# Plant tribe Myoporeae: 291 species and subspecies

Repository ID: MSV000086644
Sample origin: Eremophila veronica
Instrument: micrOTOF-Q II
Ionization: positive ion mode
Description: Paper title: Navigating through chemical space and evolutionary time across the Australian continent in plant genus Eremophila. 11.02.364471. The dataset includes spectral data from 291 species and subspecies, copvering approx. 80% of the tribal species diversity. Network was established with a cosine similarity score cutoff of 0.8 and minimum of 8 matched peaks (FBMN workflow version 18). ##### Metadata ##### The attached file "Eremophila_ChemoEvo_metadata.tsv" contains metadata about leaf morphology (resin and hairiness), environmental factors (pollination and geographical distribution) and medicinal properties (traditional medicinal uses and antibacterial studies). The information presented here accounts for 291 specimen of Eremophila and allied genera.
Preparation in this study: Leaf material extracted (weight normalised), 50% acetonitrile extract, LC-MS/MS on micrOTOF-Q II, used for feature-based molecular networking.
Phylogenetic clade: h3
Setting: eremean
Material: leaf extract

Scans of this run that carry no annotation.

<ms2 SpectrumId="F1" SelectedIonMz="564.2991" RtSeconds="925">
<mzs>83.0468 107.0745 123.1152 152.0997 155.0616 182.0962 183.0666 247.1372 265.1465 265.2433 354.1441 529.2982</mzs>
<intensities>7 6 14 6 5 6 100 22 22 5 6 10</intensities>
</ms2>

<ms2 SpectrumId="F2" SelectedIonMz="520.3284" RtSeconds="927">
<mzs>86.0959 104.1089 184.0729 185.0755 258.1112 340.2428 502.3061</mzs>
<intensities>10 46 100 5 6 6 6</intensities>
</ms2>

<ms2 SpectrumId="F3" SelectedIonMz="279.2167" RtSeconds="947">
<mzs>65.0358 67.0529 69.0665 79.0538 81.0696 82.0753 83.0833 91.0585 93.0712 95.0848 96.0984 98.0414 107.0845 109.1020 119.0860 123.1164 133.1160 135.1175 137.1290 145.0999 149.1286 173.1322</mzs>
<intensities>7 99 7 12 100 6 7 6 18 75 7 7 7 35 10 8 6 9 8 7 7 10</intensities>
</ms2>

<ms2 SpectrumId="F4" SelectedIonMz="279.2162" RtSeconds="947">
<mzs>65.0386 67.0538 69.0693 79.0525 81.0689 82.0750 83.0554 91.0560 93.0728 95.0864 96.0565 96.0905 99.0457 107.0865 109.1000 117.0720 119.0815 121.1035 123.1148 131.0802 135.1180 199.1138</mzs>
<intensities>5 75 7 18 71 5 4 6 14 100 5 5 5 14 15 5 8 7 14 8 6 6</intensities>
</ms2>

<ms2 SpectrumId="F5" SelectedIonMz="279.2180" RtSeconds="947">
<mzs>65.0393 67.0531 68.0578 69.0720 79.0549 81.0706 82.0706 83.0865 93.0723 95.0851 96.0914 105.0702 107.0829 109.1001 119.0862 121.0995 123.1134 131.0824 135.0823 135.1175 137.1379 149.1342</mzs>
<intensities>11 100 5 5 8 88 10 10 7 85 6 5 8 30 5 7 11 7 11 8 10 6</intensities>
</ms2>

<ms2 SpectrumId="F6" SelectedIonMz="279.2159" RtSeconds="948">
<mzs>65.0434 67.0537 68.0578 69.0700 77.0341 79.0531 81.0699 83.0807 91.0533 93.0704 94.0721 95.0865 97.0983 107.0927 109.1001 119.0847 121.1000 123.1148 137.1329 149.1331 166.0768 173.1254</mzs>
<intensities>4 73 6 9 9 27 100 7 5 14 6 88 5 7 35 6 5 7 6 5 5 5</intensities>
</ms2>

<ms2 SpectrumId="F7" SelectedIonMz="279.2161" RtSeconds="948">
<mzs>67.0535 69.0675 79.0507 81.0695 91.0581 93.0724 95.0854 95.1278 96.0905 105.0763 107.0853 109.1012 121.0995 123.1172 131.0853 135.1133 137.1293 147.0789 159.1156 187.1439</mzs>
<intensities>90 16 16 100 9 10 97 7 6 6 19 28 6 9 7 10 11 5 6 7</intensities>
</ms2>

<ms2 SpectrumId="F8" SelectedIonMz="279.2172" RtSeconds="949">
<mzs>67.0542 68.0559 69.0709 79.0521 81.0690 93.0681 95.0848 107.0879 109.1011 110.1029 111.0473 121.1016 123.1198 131.0843 135.0816 137.0591 137.1342 147.0796 163.1776 171.1177 199.1063 201.1287</mzs>
<intensities>95 7 17 6 96 14 100 14 29 5 5 10 11 8 8 6 8 6 6 6 8 5</intensities>
</ms2>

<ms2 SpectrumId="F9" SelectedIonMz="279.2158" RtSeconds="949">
<mzs>67.0546 68.0574 69.0685 79.0566 81.0692 82.0722 91.0553 93.0699 95.0873 96.0939 105.0645 107.0842 109.1032 117.0785 119.0869 121.1040 123.1188 135.1232 137.1329 173.1325 174.1504 227.1061</mzs>
<intensities>80 7 7 14 100 10 9 23 57 9 9 11 24 6 8 13 9 8 11 6 7 7</intensities>
</ms2>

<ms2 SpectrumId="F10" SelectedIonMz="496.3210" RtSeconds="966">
<mzs>60.0843 104.1067 184.0732 248.1268 258.1815 478.3247</mzs>
<intensities>7 54 100 5 6 6</intensities>
</ms2>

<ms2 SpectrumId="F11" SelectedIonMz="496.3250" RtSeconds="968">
<mzs>83.0589 86.1001 104.1076 105.1091 184.0742 185.0832 242.1032 478.3047 478.3503</mzs>
<intensities>3 9 70 7 100 7 4 6 6</intensities>
</ms2>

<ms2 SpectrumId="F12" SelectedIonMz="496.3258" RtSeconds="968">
<mzs>60.0772 86.0954 95.0904 104.1063 105.1076 124.9926 184.0723 185.0860 258.1044 478.3308 479.3310</mzs>
<intensities>3 11 3 58 7 3 100 3 5 10 3</intensities>
</ms2>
